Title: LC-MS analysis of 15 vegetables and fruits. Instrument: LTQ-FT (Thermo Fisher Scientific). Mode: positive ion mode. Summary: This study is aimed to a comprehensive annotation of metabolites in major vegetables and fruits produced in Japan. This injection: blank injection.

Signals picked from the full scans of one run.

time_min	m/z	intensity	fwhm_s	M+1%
5.03	675.748	6.7e4	6	-
5.03	673.219	6.4e4	6	-
5.03	677.019	6.3e4	6	-
5.03	614.738	4.6e4	6	-
5.03	747.086	4.0e4	6	-
5.03	750.202	3.8e4	6	-
5.03	612.644	3.2e4	6	-
5.03	964.821	3.1e4	6	-
5.03	671.961	3.0e4	6	-
5.03	843.094	2.9e4	6	-
5.03	748.641	2.9e4	6	-
5.03	962.241	2.8e4	6	-
5.03	613.689	2.7e4	6	-
5.03	967.415	2.2e4	6	-
5.03	610.565	2.2e4	6	-
5.03	959.674	2.1e4	6	-
5.03	613.769	2.0e4	9	-
5.03	613.758	2.0e4	14	-
5.03	1124.107	1.9e4	6	-
5.03	1120.606	1.9e4	6	-
5.03	674.481	1.8e4	9	-
5.03	615.790	1.8e4	6	-
5.03	526.081	1.8e4	16	-
5.03	526.091	1.8e4	11	-
5.03	690.487	1.7e4	9	-
5.03	581.466	1.7e4	9	-
5.03	552.394	1.7e4	9	-
5.03	581.457	1.6e4	9	-
5.03	751.769	1.6e4	6	-
5.03	839.161	1.5e4	6	-
5.03	552.383	1.5e4	9	-
5.03	847.064	1.5e4	9	-
5.03	1127.630	1.5e4	6	-
5.03	1122.354	1.4e4	6	-
5.03	690.473	1.3e4	16	-
5.03	480.348	1.3e4	9	-
5.03	670.709	1.3e4	6	-
5.03	562.071	1.3e4	6	-
5.03	736.517	1.3e4	6	-
5.03	560.320	1.2e4	6	-
